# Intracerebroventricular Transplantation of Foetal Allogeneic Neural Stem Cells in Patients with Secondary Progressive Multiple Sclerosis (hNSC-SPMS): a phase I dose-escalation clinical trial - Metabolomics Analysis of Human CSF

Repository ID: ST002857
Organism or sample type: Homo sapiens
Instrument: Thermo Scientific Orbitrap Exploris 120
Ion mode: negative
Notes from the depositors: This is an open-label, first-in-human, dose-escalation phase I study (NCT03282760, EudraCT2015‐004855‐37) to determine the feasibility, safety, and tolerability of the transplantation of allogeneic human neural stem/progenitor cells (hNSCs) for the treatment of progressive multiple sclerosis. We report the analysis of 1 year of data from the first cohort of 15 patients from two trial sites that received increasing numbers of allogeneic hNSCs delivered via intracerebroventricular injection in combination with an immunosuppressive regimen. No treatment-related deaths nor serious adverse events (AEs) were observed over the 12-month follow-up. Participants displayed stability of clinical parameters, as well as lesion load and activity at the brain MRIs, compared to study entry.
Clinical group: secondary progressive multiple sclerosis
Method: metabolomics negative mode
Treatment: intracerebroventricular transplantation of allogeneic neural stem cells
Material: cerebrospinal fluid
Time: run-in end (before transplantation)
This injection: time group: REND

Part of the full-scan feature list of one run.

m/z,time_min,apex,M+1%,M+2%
488.920,0.82,1.7e5,-,-
752.841,0.82,1.6e5,-,-
208.986,0.82,1.5e5,-,-
596.879,0.82,1.5e5,-,-
776.803,0.82,1.4e5,-,-
370.935,0.82,1.4e5,-,-
100.934,0.82,1.3e5,-,-
542.871,0.82,1.3e5,-,-
324.914,0.82,1.3e5,-,-
368.940,0.82,1.2e5,-,-
446.910,0.82,1.1e5,-,-
145.062,0.82,1.1e5,-,-
145.098,0.82,1.1e5,-,-
528.913,0.82,1.0e5,-,-
538.837,0.82,1.0e5,-,-
154.062,0.82,1.0e5,-,-
792.834,0.82,9.9e4,-,-
128.981,0.82,9.6e4,-,-
175.025,0.82,8.9e4,-,-
412.920,0.82,8.1e4,-,-
352.945,0.83,1.3e6,6,-
272.958,0.83,1.0e6,-,-
392.938,0.83,8.3e5,-,-
498.902,0.83,3.7e5,-,-
522.864,0.83,3.6e5,-,-
588.835,0.83,3.4e5,-,-
302.948,0.83,2.7e5,-,-
226.996,0.83,2.5e5,-,-
628.828,0.83,2.4e5,-,-
450.923,0.83,2.3e5,-,-
490.915,0.83,2.1e5,-,-
362.891,0.83,2.0e5,-,-
408.912,0.83,1.9e5,-,-
718.761,0.83,1.8e5,-,-
734.792,0.83,1.8e5,-,-
288.932,0.83,1.6e5,-,-
580.848,0.83,1.6e5,-,-
824.725,0.83,1.6e5,-,-
590.851,0.83,1.5e5,-,-
514.876,0.83,1.4e5,-,-
652.789,0.83,1.4e5,-,-
436.907,0.83,1.3e5,-,-
556.887,0.83,1.3e5,-,-
734.735,0.83,1.2e5,-,-
656.823,0.83,1.2e5,-,-
758.753,0.83,1.1e5,-,-
644.802,0.83,1.1e5,-,-
114.980,0.83,1.0e5,-,-
840.756,0.83,9.8e4,-,-
426.935,0.83,9.4e4,-,-
800.763,0.83,8.7e4,-,-
696.815,0.83,8.6e4,-,-
196.983,0.83,8.1e4,-,-
111.009,0.83,7.9e4,-,-
500.861,0.83,7.1e4,-,-
190.955,0.83,9.4e5,-,-
458.910,0.83,5.9e5,-,-
338.930,0.83,5.7e5,-,-
220.945,0.83,4.2e5,-,-
378.922,0.83,4.1e5,-,-
244.963,0.83,3.9e5,-,-
482.871,0.83,3.6e5,-,-
286.916,0.83,3.4e5,-,-
444.894,0.83,3.3e5,-,-
612.797,0.83,3.1e5,-,-
296.919,0.83,3.0e5,-,-
368.919,0.83,2.5e5,-,-
248.939,0.83,2.4e5,-,-
546.825,0.83,2.1e5,-,-
506.832,0.83,1.9e5,-,-
484.887,0.83,1.8e5,-,-
694.799,0.83,1.8e5,-,-
344.932,0.83,1.7e5,-,-
474.884,0.83,1.7e5,-,-
258.942,0.83,1.6e5,-,-
230.947,0.83,1.5e5,-,-
402.884,0.83,1.5e5,-,-
432.873,0.83,1.4e5,-,-
604.809,0.83,1.4e5,-,-
104.954,0.83,1.3e5,-,-
144.975,0.83,1.3e5,-,-
206.929,0.83,1.2e5,-,-
750.765,0.83,1.2e5,-,-
394.896,0.83,1.1e5,-,-
168.973,0.83,1.1e5,-,-
460.868,0.83,9.2e4,-,-
416.842,0.83,7.6e4,-,-
508.848,0.83,7.6e4,-,-
566.832,0.83,7.5e4,-,-
516.868,0.83,7.0e4,-,-
310.935,0.83,1.2e6,4,-
376.907,0.83,6.5e5,6,-
416.899,0.83,4.7e5,-,-
400.868,0.83,3.9e5,-,-
256.927,0.83,3.9e5,-,-
268.924,0.83,3.3e5,-,-
294.904,0.83,2.4e5,-,-
326.909,0.83,2.2e5,-,-
440.860,0.83,1.8e5,-,-
354.904,0.83,1.5e5,-,-
368.894,0.83,1.3e5,-,-
498.845,0.83,1.2e5,-,-
246.898,0.83,1.1e5,-,-
628.771,0.83,1.1e5,-,-
290.924,0.83,1.1e5,-,-
410.904,0.83,1.1e5,-,-
350.870,0.83,1.0e5,-,-
138.999,0.83,9.1e4,-,-
330.917,0.83,8.7e4,-,-
150.962,0.83,8.5e4,-,-
364.907,0.83,7.8e4,-,-
367.882,0.83,7.1e4,-,-
306.937,0.83,7.1e4,-,-
198.963,0.83,7.0e4,-,-
162.960,0.84,1.2e6,-,-
228.932,0.84,9.6e5,-,-
188.939,0.84,3.7e5,-,-
334.896,0.84,3.6e5,-,-
122.968,0.84,2.3e5,-,-
392.881,0.84,1.8e5,-,-
244.906,0.84,1.7e5,-,-
312.914,0.84,1.2e5,-,-
76.959,0.84,7.2e4,-,-
180.926,0.84,2.7e5,-,-
262.929,0.84,2.5e5,-,-
74.962,0.84,2.3e5,-,-
206.950,0.84,1.6e5,-,-
178.934,0.84,1.3e5,-,-
264.926,0.84,1.0e5,-,-
450.897,0.84,8.5e4,-,-
220.919,0.84,8.3e4,-,-
248.914,0.84,8.2e4,-,-
166.957,0.84,6.7e4,-,-
222.937,0.85,3.8e5,-,-
304.940,0.85,1.9e5,-,-
92.928,0.85,1.5e5,-,-
328.901,0.85,1.4e5,-,-
208.921,0.85,1.2e5,-,-
224.934,0.85,1.2e5,-,-
184.968,0.85,9.6e4,-,-
140.978,0.85,1.2e5,-,-
116.072,0.85,7.5e4,-,-
182.923,0.86,8.1e4,-,-
156.965,0.87,8.3e4,-,-
91.022,0.88,1.5e5,-,-
180.067,0.89,1.1e6,8,-
151.026,0.89,3.1e5,-,-
262.070,0.89,1.1e5,-,-
248.054,0.89,7.5e4,-,-
202.049,0.89,7.1e4,-,-
243.062,0.89,6.2e5,9,-
135.031,0.89,2.1e5,-,-
279.039,0.89,1.9e5,-,-
281.036,0.89,6.9e4,-,-
131.071,0.90,1.8e5,-,-
170.080,0.90,1.5e5,-,-
96.970,0.90,1.5e5,-,-
198.075,0.90,1.3e5,-,-
212.090,0.90,2.5e5,-,-
134.895,0.92,8.3e5,-,-
136.892,0.92,2.7e5,-,-
91.022,0.92,1.2e5,-,-
135.895,0.93,9.9e4,-,-
121.030,0.93,9.2e4,-,-
194.906,0.95,5.8e5,-,-
195.906,0.95,8.3e4,-,-
96.960,1.00,1.8e5,-,-
267.074,1.03,9.1e4,-,-
75.009,1.04,1.8e5,-,-
98.025,1.04,1.5e5,-,-
91.022,1.05,7.6e4,-,-
113.024,1.06,8.6e4,-,-
129.056,1.08,4.8e5,7,-
96.960,1.08,1.8e5,-,-
94.925,1.10,8.5e4,-,-
93.021,1.10,9.6e4,-,-
177.968,1.11,1.3e5,-,-
68.014,1.11,1.5e5,-,-
93.021,1.11,9.0e4,-,-
109.041,1.11,6.8e4,-,-
96.960,1.13,1.9e5,-,-
91.022,1.13,7.5e4,-,-
74.025,1.18,1.5e5,-,-
96.960,1.19,1.7e5,-,-
164.072,1.19,7.6e5,10,-
91.022,1.21,7.8e4,-,-
83.025,1.22,4.0e5,-,-
98.025,1.22,1.6e5,-,-
283.029,1.23,3.8e5,6,15
189.014,1.23,8.8e4,-,-
144.999,1.24,2.0e5,-,-
91.022,1.24,8.7e4,-,-
204.026,1.24,7.5e4,-,-
269.013,1.24,3.7e5,-,-
96.960,1.24,1.8e5,-,-
165.837,1.24,8.9e4,-,-
117.004,1.24,7.0e4,-,-
176.981,1.25,1.3e5,-,-
159.015,1.25,5.7e5,14,-
315.006,1.26,8.5e4,-,-
